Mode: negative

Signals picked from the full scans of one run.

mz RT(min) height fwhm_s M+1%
218.867 7.25 9.1e0 4 -
100.930 7.26 1.7e1 15 -
103.919 7.26 1.6e1 5 -
146.937 7.26 1.8e1 16 -
125.927 7.26 9.9e0 6 -
262.853 7.27 1.1e1 3 -
205.847 7.27 8.1e0 5 -
134.985 7.29 1.1e1 8 -
122.894 7.29 8.1e0 6 -
101.946 7.29 7.1e0 4 -
117.929 7.30 1.8e1 9 -
178.973 7.30 1.1e1 4 -
160.845 7.30 9.1e0 7 -
125.874 7.31 2.6e1 17 -
145.933 7.33 1.3e1 10 -
162.988 7.33 1.3e1 4 -
163.846 7.34 5.1e0 4 -
162.887 7.34 5.1e0 5 -
242.176 7.35 1.9e1 7 -
134.992 7.35 9.1e0 3 -
172.827 7.35 6.7e0 5 -
215.864 7.36 7.1e0 4 -
157.862 7.36 5.1e0 5 -
178.979 7.37 1.1e1 9 -
170.839 7.37 4.3e0 3 -
458.153 7.37 3.1e1 6 -
162.887 7.37 5.1e0 5 -
123.903 7.37 5.1e0 5 -
174.879 7.38 1.3e1 6 -
529.275 7.38 6.1e0 4 -
205.836 7.39 5.1e0 3 -
218.868 7.40 9.1e0 5 -
102.949 7.41 2.8e1 17 -
183.017 7.42 1.4e1 16 -
206.975 7.42 2.1e1 17 -
165.849 7.42 3.7e0 4 -
172.859 7.43 1.0e1 5 -
460.140 7.43 5.1e0 3 -
440.814 7.43 3.0e0 4 -
187.983 7.44 6.8e0 8 -
243.178 7.46 5.1e0 4 -
134.894 7.47 1.1e1 11 -
127.868 7.48 1.8e1 4 -
145.930 7.48 1.4e1 13 -
162.841 7.48 6.1e0 7 -
174.877 7.49 1.5e1 9 -
134.987 7.49 1.1e1 13 -
144.921 7.49 9.1e0 3 -
151.873 7.49 3.0e0 6 -
117.926 7.50 2.0e1 9 -
187.849 7.50 6.1e0 4 -
126.883 7.51 5.1e0 5 -
112.978 7.52 4.5e0 4 -
137.007 7.53 3.5e1 15 -
115.922 7.53 3.1e1 2 -
180.973 7.53 3.0e0 4 -
190.934 7.55 8.2e0 6 -
118.935 7.55 5.1e0 4 -
143.898 7.55 2.0e0 3 -
143.864 7.56 3.0e0 4 -
117.930 7.57 1.8e1 4 -
127.868 7.58 1.7e1 4 -
141.868 7.58 4.1e0 4 -
157.877 7.58 4.1e0 5 -
143.988 7.59 5.1e0 5 -
173.870 7.59 1.3e1 10 -
177.852 7.59 7.1e0 3 -
329.247 7.60 6.1e0 4 -
151.932 7.60 2.0e0 3 -
665.364 7.60 2.0e0 4 -
262.865 7.61 8.1e0 4 -
184.857 7.61 5.1e0 4 -
156.882 7.63 3.0e0 3 -
127.874 7.64 1.3e1 5 -
119.912 7.64 4.1e0 3 -
168.837 7.64 4.1e0 6 -
197.854 7.64 4.1e0 4 -
100.932 7.64 2.4e1 33 -
162.980 7.64 1.3e1 15 -
115.920 7.65 3.1e1 16 -
114.934 7.65 9.1e0 7 -
142.921 7.65 4.1e0 5 -
805.335 7.65 4.1e0 3 -
137.902 7.67 3.2e0 5 -
118.993 7.68 8.1e0 8 -
218.867 7.69 1.1e1 4 -
157.859 7.69 8.9e0 5 -
721.353 7.69 4.1e0 5 -
134.896 7.70 1.4e1 5 -
190.923 7.70 8.5e0 9 -
170.828 7.70 7.1e0 8 -
128.931 7.70 6.1e0 4 -
145.928 7.71 1.7e1 5 -
103.919 7.71 1.3e1 3 -
183.011 7.72 1.4e1 5 -
199.860 7.72 8.1e0 4 -
201.858 7.72 3.0e0 6 -
206.975 7.73 2.3e1 4 -
160.835 7.74 7.1e0 6 -
379.776 7.74 6.1e0 4 -
